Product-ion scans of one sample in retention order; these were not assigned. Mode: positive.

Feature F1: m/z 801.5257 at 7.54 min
411.2499 (999), 412.2526 (250), 413.2642 (939), 414.2675 (236), 415.2705 (50)

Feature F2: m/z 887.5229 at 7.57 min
166.0834 (62), 180.1012 (560), 181.1060 (57), 291.1688 (54), 293.1839 (58), 303.1685 (205), 304.1743 (48), 305.1838 (464), 306.1887 (101), 345.1747 (41), 412.2502 (43), 430.2679 (999), 431.2698 (282), 432.2731 (46), 458.2641 (47), 469.2494 (41), 470.2635 (638), 471.2660 (185), 583.3422 (43), 593.3315 (57), 595.3472 (604), 596.3520 (225), 597.3507 (48), 885.5250 (41)

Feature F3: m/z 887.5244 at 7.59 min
166.0852 (79), 168.1041 (66), 180.1015 (859), 181.1048 (76), 291.1670 (85), 292.1724 (47), 293.1844 (111), 303.1688 (235), 304.1706 (52), 305.1828 (387), 306.1858 (157), 343.1670 (45), 413.2681 (42), 430.2677 (999), 431.2689 (335), 432.2691 (58), 468.2534 (54), 470.2634 (781), 471.2667 (347), 495.3005 (63), 499.3129 (52), 583.3410 (45), 593.3248 (110), 595.3464 (907), 596.3510 (420), 597.3465 (43)

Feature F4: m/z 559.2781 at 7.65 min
109.0992 (168), 112.0796 (171), 140.1108 (173), 144.0990 (239), 147.1172 (275), 149.0904 (196), 168.1019 (205), 175.1093 (200), 192.1001 (213), 201.0563 (394), 202.0544 (189), 215.1375 (197), 286.1422 (999), 287.1456 (168), 288.1534 (188), 298.1473 (312), 324.1579 (270), 326.1349 (673), 327.1416 (241), 337.2347 (233), 338.1586 (171), 361.1074 (207), 389.0994 (249), 446.1956 (283), 474.1931 (769), 475.1935 (289), 541.2932 (236), 557.3093 (386)

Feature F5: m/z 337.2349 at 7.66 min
112.0763 (126), 117.0973 (85), 122.1051 (85), 124.0502 (81), 133.1019 (135), 134.0688 (84), 135.1115 (91), 140.1070 (85), 149.1337 (84), 151.0687 (81), 165.1054 (83), 171.1280 (85), 178.1578 (87), 180.1027 (102), 192.1019 (119), 209.0566 (89), 209.1430 (81), 215.0906 (87), 231.0410 (88), 237.1338 (84), 239.1516 (93), 250.1330 (87), 261.1583 (85), 265.1584 (113), 279.0671 (81), 280.2623 (169), 335.2383 (210), 337.2349 (999)

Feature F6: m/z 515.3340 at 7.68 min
121.1024 (94), 133.0989 (85), 147.1180 (179), 149.0934 (85), 180.0994 (95), 203.1170 (118), 223.1703 (96), 235.1337 (92), 255.1709 (147), 261.1499 (91), 263.1595 (86), 304.1563 (100), 307.1505 (92), 313.2349 (86), 331.2715 (85), 351.2451 (132), 371.1583 (128), 411.2223 (98), 429.2292 (102), 447.2411 (175), 449.2444 (108), 465.2536 (101), 495.3208 (102), 497.3192 (244), 499.3163 (118), 500.3505 (92), 513.3455 (283), 515.3329 (999)

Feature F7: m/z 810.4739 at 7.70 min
109.1021 (47), 149.1291 (61), 178.0843 (134), 180.1027 (65), 191.1775 (47), 196.0967 (260), 203.1805 (45), 204.1793 (41), 205.1949 (111), 247.1693 (48), 261.1830 (57), 286.1374 (59), 301.2248 (43), 337.2336 (44), 354.1171 (999), 355.1175 (132), 356.1253 (47), 372.1290 (204), 373.1316 (43), 439.3505 (116), 440.3586 (43), 497.2113 (40), 499.3208 (41), 810.4755 (778)

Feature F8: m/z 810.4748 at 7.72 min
121.1022 (68), 149.1355 (56), 178.0839 (117), 180.1017 (66), 191.1824 (75), 196.0959 (392), 197.1015 (82), 201.1637 (93), 203.1781 (75), 205.1938 (122), 217.1921 (62), 235.1665 (56), 261.1805 (89), 286.1416 (68), 293.1824 (80), 316.2944 (59), 337.2395 (101), 338.2487 (62), 354.1169 (999), 355.1223 (249), 355.2596 (72), 372.1263 (355), 379.2857 (83), 439.3576 (114), 493.3323 (53), 595.3417 (52), 807.5001 (54), 810.4744 (693)

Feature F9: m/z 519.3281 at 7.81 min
107.0870 (56), 109.1040 (49), 147.1141 (48), 149.0954 (54), 165.0901 (51), 171.1168 (55), 221.1291 (47), 223.1688 (50), 225.1155 (47), 235.1330 (51), 249.1626 (47), 261.1410 (68), 263.1530 (49), 265.1895 (52), 277.1473 (47), 286.1767 (50), 375.2394 (57), 394.1957 (64), 418.2408 (53), 487.3725 (162), 495.2520 (59), 499.3282 (50), 503.3380 (107), 516.3532 (109), 517.3169 (268), 517.3824 (999), 517.4699 (47), 519.3272 (434)

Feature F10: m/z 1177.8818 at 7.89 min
339.2675 (77), 357.2801 (999), 358.2820 (426), 359.2842 (46), 375.2890 (293), 376.2916 (68), 785.5922 (241), 786.5939 (111)

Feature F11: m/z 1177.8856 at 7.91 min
339.2678 (130), 357.2805 (999), 358.2824 (645), 359.2845 (63), 375.2894 (421), 376.2923 (88), 393.2988 (40), 767.5801 (48), 785.5924 (278), 786.5959 (176)

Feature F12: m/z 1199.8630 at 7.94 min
413.2645 (180), 414.2673 (46), 415.2812 (999), 416.2840 (273), 417.2852 (53), 433.2901 (88), 807.5718 (162), 808.5711 (99)

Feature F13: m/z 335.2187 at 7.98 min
109.1059 (100), 119.0869 (103), 123.0478 (95), 131.0852 (93), 133.1040 (101), 138.0919 (90), 139.9834 (92), 143.0826 (109), 145.1013 (165), 147.1136 (207), 154.9008 (90), 156.1071 (127), 162.0689 (111), 163.1118 (185), 165.1334 (95), 175.1489 (103), 195.1442 (119), 205.2041 (164), 210.1716 (92), 211.0756 (108), 231.0559 (116), 234.1336 (100), 241.1808 (124), 252.1766 (119), 256.0789 (114), 303.1191 (103), 317.2342 (117), 335.2159 (999)

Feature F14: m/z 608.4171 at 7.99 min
135.1181 (64), 157.0959 (65), 161.1292 (65), 227.0672 (91), 247.1687 (63), 275.2000 (95), 286.1495 (111), 295.2310 (65), 299.2151 (62), 312.1615 (95), 321.2590 (89), 335.1243 (71), 357.2761 (999), 358.2805 (297), 412.2691 (73), 413.2354 (163), 414.2321 (61), 429.2239 (148), 431.2441 (294), 432.2458 (136), 447.2414 (229), 448.2343 (71), 449.2524 (354), 450.2579 (84), 451.2504 (66), 467.2650 (63), 468.2622 (66), 606.3802 (73)

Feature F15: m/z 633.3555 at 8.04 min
130.0869 (139), 144.0984 (158), 175.1185 (104), 177.0914 (107), 180.1027 (170), 197.1342 (146), 201.1673 (102), 220.1430 (113), 221.1537 (102), 242.1740 (101), 244.1643 (167), 257.2107 (103), 262.1678 (99), 274.1125 (107), 301.2281 (120), 307.2285 (98), 312.1562 (150), 323.1732 (101), 331.1863 (106), 337.2310 (134), 348.1548 (118), 357.2714 (193), 358.2763 (152), 404.2237 (125), 413.2619 (172), 631.1843 (99), 631.3913 (164), 633.3546 (999)

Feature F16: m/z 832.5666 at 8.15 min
155.0091 (42), 216.0632 (50), 268.2625 (67), 299.2567 (999), 300.2621 (214), 379.2240 (117), 422.2623 (323), 423.2704 (86), 440.2758 (864), 441.2795 (279), 442.2818 (60), 517.3540 (62), 519.3289 (59)

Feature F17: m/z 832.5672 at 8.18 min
155.0120 (43), 180.0995 (46), 216.0629 (49), 268.2616 (81), 299.2559 (958), 300.2599 (179), 327.2712 (42), 357.2726 (42), 379.2231 (95), 383.3254 (78), 384.3338 (51), 418.3383 (74), 422.2636 (212), 423.2672 (95), 440.2752 (999), 441.2760 (228), 442.2820 (49), 443.2752 (55), 448.2486 (47), 519.3198 (61), 521.3379 (59)

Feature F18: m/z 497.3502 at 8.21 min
107.0857 (290), 119.0858 (236), 121.1016 (332), 130.0876 (294), 131.0872 (304), 135.1164 (306), 141.0645 (559), 147.1160 (286), 149.0962 (340), 153.0901 (312), 161.1307 (266), 162.1175 (276), 165.0889 (326), 179.0696 (364), 184.0760 (429), 203.1004 (262), 217.1150 (236), 233.1140 (232), 233.1899 (362), 297.2304 (246), 336.2938 (248), 349.3373 (234), 449.2488 (260), 457.3209 (304), 483.3012 (242), 495.2616 (284), 495.3442 (622), 497.3520 (999)

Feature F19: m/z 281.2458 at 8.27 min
95.0869 (155), 107.0864 (124), 109.0641 (163), 109.0973 (155), 118.9202 (145), 119.0870 (134), 125.0319 (195), 133.0691 (107), 133.0996 (148), 136.9309 (999), 147.1157 (263), 154.9425 (160), 158.1053 (115), 172.9537 (220), 174.9580 (131), 175.1514 (117), 192.9577 (152), 197.0952 (104), 203.1736 (102), 210.9650 (244), 213.1248 (105), 228.9756 (131), 231.1044 (132), 233.1238 (113), 240.2268 (118), 241.0729 (145), 244.1416 (110), 250.1581 (104)

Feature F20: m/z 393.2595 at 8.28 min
109.1029 (421), 110.0723 (476), 145.1001 (569), 147.1145 (240), 149.1323 (520), 151.1125 (228), 156.0754 (287), 159.1196 (371), 161.1334 (234), 163.1440 (295), 175.1483 (331), 197.1243 (211), 199.1469 (453), 201.1576 (280), 207.1381 (217), 213.1648 (333), 227.1384 (255), 247.1630 (209), 253.1891 (287), 255.1702 (325), 309.2614 (567), 327.2689 (251), 337.2488 (377), 348.2883 (221), 355.2126 (369), 355.2591 (415), 391.2411 (306), 393.2548 (999)

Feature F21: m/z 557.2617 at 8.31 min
98.0599 (275), 112.0748 (410), 135.0432 (235), 150.0910 (416), 165.0887 (399), 178.0862 (431), 201.0541 (999), 202.0580 (257), 236.1625 (461), 265.1782 (559), 266.1816 (261), 272.1256 (471), 286.1426 (873), 287.1426 (265), 296.1268 (612), 322.1433 (238), 324.1230 (490), 345.1083 (505), 373.1060 (658), 374.1075 (229), 401.1028 (353), 402.1099 (305), 444.1733 (480), 445.1795 (423), 472.1714 (894), 473.1688 (282), 474.1842 (242), 486.1834 (659)

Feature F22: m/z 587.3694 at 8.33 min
95.0867 (83), 107.0839 (77), 130.0527 (147), 144.1030 (99), 147.1123 (127), 149.1338 (84), 166.0887 (83), 168.0987 (88), 177.1628 (118), 245.2227 (74), 263.2371 (180), 273.2130 (98), 286.1368 (105), 299.1479 (100), 305.1877 (99), 321.2512 (73), 342.2469 (75), 352.1785 (71), 365.2664 (331), 366.2717 (137), 367.1716 (78), 412.3099 (78), 484.2726 (77), 500.2114 (73), 528.4005 (136), 558.0153 (89), 585.3494 (104), 587.3703 (999)

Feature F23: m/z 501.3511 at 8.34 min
109.1029 (107), 133.0988 (82), 135.1215 (73), 141.0723 (80), 161.1320 (88), 167.0667 (70), 167.1059 (70), 173.1315 (70), 185.1299 (74), 190.1280 (74), 193.1580 (87), 199.1091 (71), 203.1380 (79), 205.1919 (98), 259.1700 (106), 262.1482 (73), 263.1082 (88), 280.1184 (70), 313.2709 (88), 328.1473 (70), 337.2183 (70), 337.2707 (175), 338.2865 (110), 485.3609 (81), 498.3614 (105), 499.2938 (99), 499.3504 (252), 501.3515 (999)

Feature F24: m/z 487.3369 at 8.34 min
107.0850 (314), 109.1054 (238), 121.1021 (314), 123.1168 (210), 131.0854 (238), 133.1058 (242), 135.1179 (419), 145.1078 (282), 147.1154 (471), 149.1262 (226), 155.0843 (218), 161.1330 (210), 165.0871 (215), 175.1473 (292), 177.1246 (210), 185.1321 (258), 191.1781 (564), 203.1802 (328), 205.1552 (270), 210.0907 (250), 217.1956 (230), 231.1361 (254), 395.3278 (362), 411.1922 (214), 449.2588 (252), 484.3560 (248), 485.3190 (475), 487.3378 (999)

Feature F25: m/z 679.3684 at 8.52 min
347.2183 (49), 350.1717 (179), 351.1755 (62), 351.2874 (41), 352.1870 (999), 353.1901 (241), 357.2796 (51)

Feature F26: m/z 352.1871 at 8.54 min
110.1027 (169), 129.0447 (181), 130.0658 (171), 133.0949 (161), 135.0482 (243), 135.1146 (220), 147.1163 (358), 150.0963 (156), 161.1348 (271), 163.1471 (169), 166.0912 (233), 180.1020 (186), 184.0847 (161), 189.0784 (174), 189.1125 (197), 196.1128 (169), 206.1487 (169), 224.1950 (281), 237.1060 (176), 241.1653 (250), 261.1837 (169), 276.2646 (169), 278.1429 (158), 281.1419 (204), 311.1854 (207), 332.2624 (171), 350.2285 (189), 352.1850 (999)

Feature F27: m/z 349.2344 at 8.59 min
97.0978 (128), 98.9718 (117), 109.0993 (108), 113.0623 (107), 123.1151 (105), 133.1024 (211), 135.1169 (105), 151.0708 (108), 155.0149 (132), 165.0863 (177), 177.0543 (105), 177.1284 (107), 185.1345 (108), 186.1372 (107), 190.0951 (112), 230.1251 (107), 233.1480 (120), 254.9813 (108), 261.1613 (105), 280.1509 (108), 289.2102 (172), 303.2746 (135), 331.2675 (139), 333.2453 (181), 334.2902 (110), 347.0582 (113), 347.2185 (150), 349.2319 (999)

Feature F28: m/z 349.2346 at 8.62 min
110.0668 (106), 127.1279 (103), 135.1183 (137), 136.0392 (108), 136.0647 (97), 136.0879 (108), 145.1002 (170), 146.1051 (183), 147.1147 (113), 153.0193 (103), 159.1103 (105), 165.0903 (179), 166.0920 (108), 181.1077 (123), 184.9931 (105), 191.0154 (105), 195.0774 (99), 276.1158 (96), 282.1606 (96), 289.2166 (113), 307.1378 (97), 319.1714 (148), 330.2127 (105), 331.2570 (111), 333.2340 (137), 334.2829 (96), 347.2227 (153), 349.2331 (999)

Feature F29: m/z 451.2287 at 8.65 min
98.9862 (45), 149.0994 (26), 155.0100 (70), 189.1267 (41), 201.1611 (32), 282.2769 (119), 313.2727 (656), 314.2717 (45), 451.2285 (999)

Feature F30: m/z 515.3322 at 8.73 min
107.0845 (37), 135.1160 (33), 137.0448 (51), 139.1051 (32), 146.9829 (35), 162.1110 (40), 163.1445 (33), 189.1661 (34), 203.1420 (36), 203.1771 (45), 256.2126 (32), 259.1453 (32), 261.1869 (33), 279.1798 (33), 291.1925 (37), 359.2207 (31), 413.2493 (33), 423.2594 (34), 423.3301 (31), 459.2495 (43), 472.3388 (32), 495.3394 (57), 497.3202 (316), 498.3194 (91), 499.3319 (47), 500.3560 (39), 513.3505 (189), 515.3301 (999)

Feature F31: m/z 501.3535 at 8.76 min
385.3070 (42), 415.3175 (70), 469.3637 (45), 470.3666 (72), 499.3741 (999), 501.3528 (750)

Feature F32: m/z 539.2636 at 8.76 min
109.1056 (34), 125.0919 (32), 139.1111 (33), 159.1214 (36), 161.1319 (34), 162.1117 (112), 189.0921 (31), 224.2018 (69), 243.0805 (29), 246.1808 (30), 249.1799 (24), 285.1382 (26), 316.0987 (29), 316.1866 (25), 317.2097 (30), 319.2242 (29), 328.1978 (23), 337.2806 (30), 341.2454 (76), 438.2791 (23), 466.2322 (25), 480.2495 (100), 481.2491 (45), 482.2574 (25), 499.3668 (29), 536.3644 (27), 537.3140 (34), 539.2629 (999)

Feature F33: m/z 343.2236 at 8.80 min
103.0530 (67), 104.0585 (36), 107.0842 (34), 110.0606 (43), 112.0757 (76), 113.0771 (45), 131.0495 (241), 133.1026 (51), 135.0445 (135), 138.0899 (44), 142.0797 (56), 159.0437 (52), 161.0558 (83), 162.0626 (66), 164.1062 (46), 165.1078 (47), 175.0767 (47), 180.1336 (95), 199.0772 (30), 215.1034 (35), 227.1459 (32), 230.1160 (31), 237.0263 (32), 303.2213 (36), 333.1684 (31), 341.1948 (109), 341.2837 (42), 343.2238 (999)

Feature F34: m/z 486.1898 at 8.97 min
95.0885 (240), 98.9837 (212), 105.0720 (182), 109.1021 (319), 121.1027 (310), 123.1188 (174), 133.1024 (273), 149.1333 (223), 155.0117 (321), 159.1206 (184), 163.1564 (177), 173.0191 (175), 173.1347 (177), 177.1631 (498), 178.1686 (189), 187.0372 (193), 187.1463 (275), 215.1813 (212), 229.0434 (261), 230.1304 (165), 247.1636 (335), 281.2255 (249), 307.1385 (207), 313.2724 (999), 314.2786 (359), 407.2896 (177), 484.2967 (186), 484.3380 (228)

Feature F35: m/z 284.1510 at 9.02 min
195.0890 (80), 196.0975 (52), 197.1055 (58), 201.0535 (49), 201.0923 (61), 202.0985 (233), 203.1061 (88), 209.1077 (239), 210.1138 (353), 211.1205 (57), 214.1006 (46), 216.1143 (84), 217.1214 (399), 218.1276 (69), 221.1067 (70), 222.1133 (50), 223.1047 (112), 224.1293 (743), 225.1339 (209), 230.1111 (58), 231.1366 (244), 233.1346 (321), 240.1243 (55), 245.1357 (142), 254.1401 (999), 255.1423 (81)

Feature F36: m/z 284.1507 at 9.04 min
195.0906 (142), 196.0977 (57), 197.1045 (51), 202.0986 (290), 203.1033 (158), 209.1060 (299), 210.1137 (336), 211.1207 (45), 214.0975 (59), 216.1146 (89), 217.1210 (443), 218.1269 (91), 221.1062 (55), 223.1065 (60), 224.1302 (763), 225.1353 (209), 230.1124 (59), 231.1367 (239), 232.1089 (45), 233.1350 (286), 234.1386 (50), 240.1258 (62), 243.1391 (52), 245.1356 (164), 247.1296 (42), 254.1395 (999), 255.1430 (71)

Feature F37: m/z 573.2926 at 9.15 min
112.0767 (568), 135.0444 (493), 161.0607 (111), 166.0860 (130), 192.1017 (176), 199.0775 (112), 201.0540 (219), 251.0712 (125), 260.1263 (154), 286.1410 (143), 310.1420 (183), 312.1573 (313), 338.1382 (131), 345.1082 (137), 373.1033 (219), 375.1222 (142), 376.1272 (102), 401.0964 (160), 403.1235 (107), 458.1925 (197), 460.2102 (999), 461.2142 (258), 486.1866 (323), 487.1960 (257), 488.2051 (343), 489.2079 (105), 571.3561 (171), 573.2889 (705)

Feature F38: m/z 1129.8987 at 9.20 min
195.1372 (43), 323.2724 (58), 341.2833 (179), 342.2863 (43), 359.2956 (999), 360.2973 (341)

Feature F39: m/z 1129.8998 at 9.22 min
323.2721 (47), 341.2832 (149), 359.2954 (999), 360.2974 (302)

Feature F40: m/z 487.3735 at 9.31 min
93.0707 (40), 119.0841 (42), 121.0999 (34), 135.1138 (33), 149.0984 (36), 159.1109 (27), 177.1613 (32), 187.0374 (35), 187.1462 (58), 189.1560 (28), 215.1373 (26), 231.1769 (29), 237.1306 (32), 239.2396 (31), 247.1656 (48), 248.1693 (33), 256.2159 (28), 256.9842 (26), 313.2720 (57), 318.3080 (29), 319.1873 (30), 399.2796 (28), 454.3447 (30), 469.3272 (46), 485.3427 (60), 485.3487 (80), 485.7836 (28), 487.3716 (999)

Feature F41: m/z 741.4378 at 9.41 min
236.1694 (6), 279.2300 (9), 297.2412 (11), 298.1434 (6), 301.1318 (6), 305.1967 (6), 319.2197 (19), 321.2265 (6), 322.2546 (6), 351.2607 (6), 353.1561 (9), 357.2815 (9), 363.1766 (7), 366.2071 (8), 375.2435 (26), 388.2847 (17), 417.2251 (8), 447.2433 (9), 455.3236 (7), 482.2839 (6), 669.3585 (6), 683.4260 (23), 684.4400 (11), 737.5099 (7), 738.5009 (14), 739.4398 (8), 739.5027 (12), 741.4374 (999)

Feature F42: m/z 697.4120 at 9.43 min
103.0405 (5), 307.2204 (11), 319.2183 (20), 320.2274 (11), 323.2520 (15), 341.2018 (6), 343.2215 (9), 344.2208 (11), 357.2689 (6), 375.2509 (13), 549.2971 (6), 611.3082 (5), 639.4076 (25), 640.4117 (10), 694.4779 (15), 697.4113 (999)

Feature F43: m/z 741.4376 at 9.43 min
149.1301 (7), 163.1117 (8), 189.0868 (8), 215.1766 (8), 248.1163 (7), 248.2050 (7), 279.2307 (8), 291.1229 (24), 313.1021 (7), 319.2241 (12), 339.2708 (7), 349.2721 (13), 351.2506 (20), 352.1866 (9), 357.2795 (7), 375.2439 (9), 388.2755 (10), 413.1526 (10), 442.3434 (10), 443.2764 (7), 449.2902 (9), 683.4277 (8), 684.4369 (8), 721.4572 (8), 738.4916 (10), 739.4755 (7), 739.4921 (12), 741.4376 (999)

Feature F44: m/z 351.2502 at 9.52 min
91.0539 (133), 95.0836 (151), 98.9764 (114), 102.9733 (111), 121.0993 (114), 135.0482 (174), 147.1196 (167), 154.1167 (113), 157.0610 (111), 159.1149 (121), 160.1060 (114), 167.1347 (186), 179.1433 (181), 180.0968 (113), 180.1449 (109), 200.1243 (111), 203.1254 (114), 239.1318 (109), 250.0573 (109), 266.1378 (118), 276.2416 (109), 293.1702 (154), 315.7179 (121), 332.2918 (260), 334.3088 (336), 349.1674 (131), 349.2714 (118), 351.2468 (999)

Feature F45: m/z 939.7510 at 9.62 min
339.2204 (194), 357.2310 (258), 358.2336 (47), 375.2417 (73), 639.4866 (999), 640.4894 (333), 641.4907 (75)

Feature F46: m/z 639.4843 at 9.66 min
321.2093 (416), 322.2128 (60), 323.2542 (46), 337.2698 (92), 339.2197 (999), 340.2244 (169), 341.2254 (54), 357.2299 (780), 358.2324 (129), 375.2412 (240), 376.2398 (63), 639.4833 (255)

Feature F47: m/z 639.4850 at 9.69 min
287.2715 (56), 321.2095 (376), 322.2141 (75), 323.2513 (53), 323.2932 (69), 337.2691 (88), 339.2196 (999), 340.2225 (214), 357.2297 (810), 358.2319 (202), 359.2309 (44), 375.2398 (256), 376.2455 (62), 639.4835 (358)

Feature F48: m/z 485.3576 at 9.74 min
105.0703 (11), 116.1408 (10), 137.0956 (10), 177.0887 (12), 186.0612 (10), 187.0725 (27), 188.0682 (32), 189.0319 (10), 191.1760 (11), 205.0994 (13), 247.1654 (12), 261.1392 (10), 278.2795 (10), 313.2761 (19), 314.2863 (12), 321.2217 (10), 321.2742 (183), 322.2214 (12), 322.2787 (46), 329.3020 (12), 333.2788 (11), 336.6888 (11), 337.2648 (13), 339.2127 (15), 340.2248 (11), 482.3640 (25), 483.3468 (34), 485.3584 (999)

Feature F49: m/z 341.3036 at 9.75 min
95.0889 (95), 97.9646 (42), 107.0867 (143), 112.0777 (91), 117.0693 (45), 119.0818 (48), 121.1018 (107), 122.1050 (43), 135.0445 (551), 135.1181 (43), 149.1288 (43), 154.1246 (64), 161.0563 (60), 162.1335 (44), 163.1464 (65), 222.1810 (78), 305.2754 (65), 321.2082 (662), 322.2122 (161), 325.2010 (59), 337.2042 (159), 338.2098 (62), 339.2192 (999)

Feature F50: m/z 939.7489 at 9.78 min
337.2036 (186), 339.2192 (226), 355.2140 (215), 356.2162 (58), 357.2301 (305), 358.2334 (58), 373.2243 (192), 375.2390 (107), 635.4537 (75), 636.4576 (89), 637.4691 (669), 638.4726 (307), 639.4836 (999), 640.4876 (395), 641.4872 (84)

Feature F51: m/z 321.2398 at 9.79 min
97.0657 (237), 107.0867 (225), 111.1163 (166), 113.0597 (108), 121.1001 (202), 123.1138 (145), 125.0959 (135), 135.1178 (240), 139.1146 (129), 149.1327 (153), 152.9675 (108), 161.1349 (132), 163.1477 (346), 165.0894 (375), 165.1256 (129), 167.1771 (120), 177.1664 (132), 181.1531 (115), 195.1774 (109), 225.1137 (111), 239.1089 (201), 241.1117 (136), 247.2367 (196), 248.2539 (112), 265.2473 (124), 273.1392 (148), 301.0193 (132), 321.2366 (999)

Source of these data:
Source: Homo sapiens
Mass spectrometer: maXis
Method: aqueous extract, maXis
Material: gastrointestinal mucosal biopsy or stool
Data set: Human dataset
Tags: Human, Gastrointestinal tract
Accession: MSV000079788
